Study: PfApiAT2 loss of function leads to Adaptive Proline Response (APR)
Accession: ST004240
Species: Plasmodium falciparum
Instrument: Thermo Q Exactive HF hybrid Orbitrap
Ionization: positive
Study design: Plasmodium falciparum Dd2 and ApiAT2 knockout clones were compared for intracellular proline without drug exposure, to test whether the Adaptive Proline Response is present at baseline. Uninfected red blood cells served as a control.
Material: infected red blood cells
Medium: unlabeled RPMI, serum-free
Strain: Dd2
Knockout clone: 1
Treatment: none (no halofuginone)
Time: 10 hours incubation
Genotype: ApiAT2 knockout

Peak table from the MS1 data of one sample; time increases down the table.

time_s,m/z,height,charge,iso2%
461,316.836,2.7e5,-,-
461,331.931,2.5e5,-,-
461,332.852,2.0e5,-,-
462,106.951,4.6e5,-,-
462,264.865,5.1e5,-,-
462,258.899,1.7e6,1,15
462,130.050,1.2e6,-,-
462,198.876,6.8e5,-,-
462,518.300,5.3e5,1,9
462,348.826,4.1e5,-,-
462,480.344,3.6e5,-,-
462,332.810,2.6e5,-,-
462,432.787,2.5e5,-,-
462,410.847,1.9e5,-,-
463,280.839,9.1e5,-,-
463,112.896,7.2e5,-,-
463,114.893,2.0e5,-,-
463,282.837,1.9e5,-,-
463,186.228,3.0e5,-,-
463,122.920,2.9e5,-,-
463,313.941,2.0e5,-,-
463,176.894,7.8e5,-,-
463,364.800,7.2e5,-,-
463,123.928,4.7e5,-,-
463,510.783,4.2e5,-,-
463,122.928,3.8e5,-,-
463,448.761,3.7e5,-,-
463,310.828,2.3e5,-,-
463,380.774,9.9e5,-,-
463,426.821,4.3e5,-,-
463,192.910,4.0e5,-,-
463,298.811,3.5e5,-,-
463,342.860,3.0e5,-,-
463,366.798,2.2e5,-,-
464,201.089,3.6e5,-,-
464,382.772,3.3e5,-,-
464,548.697,2.5e5,-,-
464,402.756,2.1e5,-,-
464,532.723,2.0e5,-,-
464,612.716,1.9e5,-,-
464,149.064,3.8e5,1,-
464,413.876,2.1e5,-,-
464,123.928,6.1e5,-,-
464,329.915,6.3e5,-,-
465,252.045,1.8e6,1,10
465,245.954,8.1e5,1,18
465,207.998,7.1e5,-,-
465,626.691,3.3e5,-,-
465,513.812,2.7e5,-,-
465,628.689,2.0e5,-,-
465,542.731,1.6e6,1,54
465,345.889,1.4e6,1,27
465,442.795,1.3e6,1,32
465,296.812,1.2e6,-,-
465,358.834,1.2e6,-,-
465,526.757,1.1e6,1,40
465,374.808,9.1e5,1,41
465,102.055,4.8e5,-,-
465,294.843,4.7e5,-,-
465,610.717,4.2e5,-,-
465,562.326,3.6e5,1,-
465,84.044,3.4e5,-,-
465,464.735,3.4e5,-,-
465,210.882,3.1e5,-,-
465,429.850,2.8e5,-,-
465,694.678,2.8e5,-,-
465,594.744,2.6e5,-,-
465,597.773,2.5e5,-,-
465,418.730,2.4e5,-,-
465,546.727,2.1e5,-,-
466,360.832,3.1e5,-,-
467,195.977,4.9e5,-,-
468,120.066,4.2e5,-,-
468,215.139,9.0e5,1,-
469,264.865,2.9e5,-,-
469,156.042,2.2e5,-,-
469,504.284,2.1e5,1,-
469,181.961,8.1e5,1,14
469,165.987,3.1e5,-,-
469,103.956,2.6e5,-,-
470,118.086,3.8e5,-,-
470,214.079,2.8e5,-,-
470,146.980,1.1e6,-,-
470,180.904,8.6e5,-,-
470,106.050,6.7e5,-,-
470,186.213,4.2e5,-,-
470,242.925,3.8e5,-,-
470,185.128,1.1e6,-,-
470,212.842,6.1e5,-,-
470,188.068,5.9e5,-,-
471,196.868,7.9e5,-,-
471,174.886,4.8e5,-,-
471,121.966,2.6e5,-,-
471,164.128,1.0e6,1,4
471,150.112,1.7e6,1,-
471,104.107,7.3e5,-,-
471,102.128,5.0e5,-,-
472,534.295,4.4e5,-,-
472,158.912,3.5e5,-,-
472,510.391,2.7e5,1,-
472,548.347,2.5e5,1,-
472,96.922,2.5e5,-,-
472,163.133,1.2e6,-,-
472,180.894,5.7e5,-,-
472,172.094,2.9e5,-,-
472,164.920,2.8e5,-,-
472,293.053,5.6e5,1,8
472,142.938,3.8e5,-,-
472,171.005,2.5e5,-,-
472,496.339,3.3e5,1,-
473,175.108,2.7e5,-,-
473,261.182,2.7e5,-,-
473,246.170,1.1e6,1,-
473,186.230,4.7e5,-,-
474,184.090,1.8e6,1,5
474,222.046,4.3e5,1,-
475,124.087,8.5e5,-,-
475,200.085,7.1e5,-,-
475,508.376,2.4e5,1,-
475,214.081,3.1e5,-,-
475,408.007,2.3e5,-,-
475,118.086,7.3e5,-,-
475,186.213,5.0e5,-,-
475,164.930,4.4e5,-,-
475,288.289,2.9e5,-,-
475,546.332,2.0e5,-,-
476,142.948,9.2e5,-,-
476,370.051,9.1e5,-,-
476,120.102,6.5e5,-,-
476,386.025,4.8e5,1,-
476,90.091,4.2e5,-,-
476,165.966,2.2e5,-,-
477,146.980,5.2e5,-,-
477,187.218,2.4e5,-,-
477,90.055,1.1e6,-,-
477,84.911,4.1e5,-,-
477,392.033,2.4e5,-,-
477,134.019,2.4e5,-,-
478,84.911,4.9e5,-,-
478,410.410,4.9e5,1,-
478,187.218,2.0e5,-,-
478,118.065,7.2e5,-,-
478,185.115,2.4e5,-,-
479,214.100,2.8e5,-,-
479,186.230,4.4e5,-,-
479,186.215,4.2e5,-,-
479,187.218,2.4e5,-,-
479,132.065,1.1e6,-,-
479,520.316,8.0e5,1,9
480,83.060,6.2e5,-,-
480,352.054,5.6e5,-,-
480,90.977,5.5e5,-,-
480,482.360,5.2e5,1,-
480,107.070,3.2e5,-,-
480,368.028,2.9e5,-,-
480,346.046,7.4e5,1,-
480,123.081,3.7e5,-,-
480,504.342,3.4e5,1,-
480,195.080,2.8e5,-,-
480,72.081,2.8e5,-,-
480,327.129,4.2e5,1,-
480,179.048,3.2e5,-,-
480,316.072,3.0e5,-,-
481,575.097,7.7e5,-,-
481,591.072,3.3e5,1,40
481,147.076,4.2e5,-,-
481,577.095,2.2e5,-,-
481,559.123,1.1e6,1,14
481,384.394,5.3e5,1,-
481,320.135,5.1e5,-,-
481,351.056,3.7e5,-,-
481,367.030,3.0e5,-,-
481,99.091,2.3e5,-,-
481,335.046,2.6e5,-,-
481,334.044,2.5e5,-,-
481,214.098,2.1e5,-,-
482,299.158,1.2e6,1,-
482,261.099,3.7e5,-,-
482,277.041,3.5e5,-,-
482,214.079,3.1e5,-,-
482,374.155,3.0e5,-,-
482,283.143,2.9e5,-,-
482,323.009,2.8e5,-,-
483,302.114,7.2e5,-,-
483,776.242,3.8e5,-,-
483,553.116,3.5e5,-,-
483,636.333,2.3e5,-,-
483,264.087,5.0e5,-,-
483,539.139,3.1e5,-,-
483,775.240,1.0e6,-,-
483,280.062,7.9e5,-,-
483,522.172,6.3e5,-,-
483,370.163,6.0e5,-,-
483,99.091,5.8e5,-,-
483,715.302,5.1e5,-,-
483,239.529,4.0e5,-,-
483,538.146,4.0e5,-,-
483,238.687,3.7e5,-,-
483,81.919,3.3e5,-,-
483,152.036,3.0e5,-,-
483,777.237,3.0e5,-,-
484,753.257,8.1e5,1,35
484,281.055,4.1e5,-,-
484,546.189,2.4e5,-,-
484,523.164,3.0e5,-,-
484,249.071,2.1e5,-,-
484,131.118,4.0e5,-,-
484,279.098,2.1e5,-,-
484,74.096,1.6e6,-,-
484,242.113,3.7e5,-,-
485,76.039,6.1e5,-,-
485,483.212,3.1e5,-,-
485,781.248,8.3e5,1,-
485,144.982,7.6e5,-,-
485,797.221,5.6e5,-,-
485,284.073,6.7e5,-,-
485,87.055,3.4e5,-,-
485,116.034,2.2e5,-,-
485,89.060,2.0e5,-,-
485,382.379,2.0e5,-,-
486,284.163,6.4e5,-,-
486,300.150,5.0e5,-,-
486,336.046,2.4e5,-,-
486,113.107,2.1e5,-,-
486,320.135,5.4e5,-,-
486,370.180,2.1e5,-,-
487,144.982,1.7e6,-,-
487,543.150,1.6e6,1,-
487,559.124,1.5e6,1,19
487,124.087,1.3e6,-,-
487,106.086,7.5e5,-,-
487,369.188,6.2e5,-,-
487,575.098,6.2e5,-,-
487,186.213,5.2e5,-,-
487,217.107,4.6e5,-,-
487,285.065,4.5e5,-,-
487,469.196,3.5e5,-,-
487,343.161,3.3e5,-,-
487,272.160,2.3e5,-,-
487,197.173,2.0e5,-,-
487,155.042,8.3e5,-,-
487,171.016,2.2e5,-,-
487,434.130,2.9e5,-,-
487,192.998,2.4e5,-,-
487,180.904,2.5e5,-,-
488,84.081,1.5e6,1,-
488,158.922,2.1e5,-,-
488,152.068,8.6e5,-,-
488,190.024,5.6e5,-,-
488,70.065,2.2e5,-,-
488,233.157,2.1e5,-,-
488,124.087,1.4e6,-,-
488,177.025,3.8e5,-,-
488,187.219,2.1e5,-,-
488,90.977,3.8e5,-,-
488,356.363,2.7e5,-,-
488,291.035,2.0e5,-,-
489,253.079,1.6e6,1,-
489,232.154,1.7e6,-,-
489,275.061,5.8e5,1,-
489,83.060,5.3e5,-,-
490,117.074,5.6e5,-,-
490,214.100,3.4e5,-,-
490,186.230,4.3e5,-,-
490,269.053,2.4e5,-,-
490,289.077,7.8e5,1,-
490,252.095,7.4e5,1,-
490,101.071,2.8e5,-,-
490,305.050,2.5e5,-,-
490,157.097,2.2e5,-,-
490,268.069,1.2e6,1,9
491,151.048,8.9e5,-,-
491,230.113,5.8e5,-,-
491,187.219,2.2e5,-,-
491,84.044,3.6e5,-,-
491,152.032,7.8e5,-,-
491,207.014,6.3e5,1,-
491,170.061,3.0e5,-,-
492,160.034,1.2e6,-,-
492,131.053,4.2e5,-,-
492,191.040,1.5e6,-,-
492,101.071,3.2e5,-,-
492,222.988,2.0e5,-,-
492,186.213,4.8e5,-,-
492,186.214,4.3e5,-,-
492,214.081,2.7e5,-,-
492,187.218,2.2e5,-,-
493,205.082,6.4e5,-,-
493,103.956,2.1e5,-,-
494,134.045,4.5e5,-,-
494,127.050,4.3e5,-,-
494,275.097,2.5e5,-,-
495,161.038,7.6e5,-,-
495,123.081,5.5e5,-,-
495,83.060,4.2e5,-,-
495,313.053,2.8e5,-,-
495,76.076,2.3e5,-,-
495,176.008,1.6e6,1,6
495,104.071,2.3e5,-,-
495,354.168,2.0e5,-,-
495,117.068,1.4e6,-,-
495,412.142,3.0e5,-,-
495,164.930,5.0e5,-,-
495,279.993,2.3e5,-,-
496,434.124,7.5e5,1,-
496,214.099,2.8e5,-,-
496,365.066,2.8e5,-,-
496,583.125,2.3e5,-,-
496,142.948,9.5e5,-,-
496,249.108,6.6e5,-,-
496,332.075,4.3e5,-,-
496,309.035,2.4e5,-,-
496,446.080,2.1e5,-,-
496,124.082,1.9e5,-,-
496,154.026,1.0e6,-,-
496,80.948,2.1e5,-,-
497,385.128,3.7e5,-,-
497,117.077,2.7e5,-,-
497,83.060,3.7e5,-,-
497,231.071,3.0e5,-,-
497,217.118,2.0e5,-,-
498,123.081,5.1e5,-,-
498,124.082,3.6e5,-,-
498,214.079,3.4e5,-,-
499,83.060,3.9e5,-,-
499,247.610,3.2e5,-,-
499,246.727,2.9e5,-,-
499,144.982,1.7e6,-,-
499,186.112,1.0e6,1,-
500,209.089,8.0e5,-,-
500,165.113,7.4e5,-,-
500,123.081,5.3e5,-,-
500,216.096,2.8e5,-,-
500,214.100,2.7e5,-,-
500,83.060,3.8e5,-,-
500,743.304,2.5e5,-,-
501,125.084,5.9e5,-,-
501,118.123,3.0e5,-,-
501,188.104,2.0e5,-,-
501,186.215,4.6e5,-,-
501,122.097,3.9e5,-,-
501,148.096,2.3e5,-,-
501,269.148,2.3e5,-,-
501,83.060,5.5e5,-,-
501,187.218,3.3e5,-,-
501,148.086,2.1e5,-,-
502,132.077,8.7e5,-,-
502,230.096,4.0e5,-,-
502,247.177,1.4e6,-,-
502,186.228,3.6e5,-,-
503,186.230,5.0e5,-,-
503,203.220,3.7e5,-,-
503,118.065,9.1e5,-,-
503,137.071,2.3e5,-,-
503,306.129,6.1e5,-,-
503,186.213,4.8e5,-,-
504,191.110,2.7e5,-,-
506,243.183,1.5e6,1,44
506,293.206,2.3e5,-,-
507,136.048,6.9e5,-,-
507,302.134,5.8e5,-,-
507,134.081,1.9e5,-,-
508,154.058,1.2e6,-,-
508,217.118,1.4e6,-,-
508,133.080,1.7e6,-,-
508,186.213,5.5e5,-,-
508,90.055,4.6e5,-,-
508,152.022,2.7e5,-,-
508,343.197,2.4e5,-,-
509,146.980,9.7e5,-,-
509,133.074,3.9e5,-,-
510,148.097,2.2e5,-,-
510,186.214,4.6e5,-,-
510,186.213,5.6e5,-,-
511,253.121,6.3e5,1,-
511,121.966,3.0e5,-,-
511,187.218,2.4e5,-,-
511,216.094,2.2e5,-,-
512,105.111,8.4e5,-,-
512,215.089,2.6e5,-,-
512,173.056,4.4e5,-,-
512,213.048,3.7e5,-,-
513,123.081,7.4e5,-,-
513,156.029,2.1e5,-,-
513,118.086,1.3e6,-,-
513,102.128,3.8e5,-,-
513,187.218,3.0e5,-,-
513,146.980,1.1e6,-,-
515,118.086,1.3e6,1,-
515,160.097,9.1e5,-,-
515,146.165,1.7e6,-,-
515,83.060,4.9e5,-,-
515,216.063,5.3e5,-,-
515,271.166,2.7e5,-,-
516,203.102,3.9e5,1,-
517,163.123,6.7e5,1,-
517,116.071,1.1e6,-,-
517,173.092,8.3e5,-,-
517,186.981,7.9e5,1,-
517,186.214,5.5e5,-,-
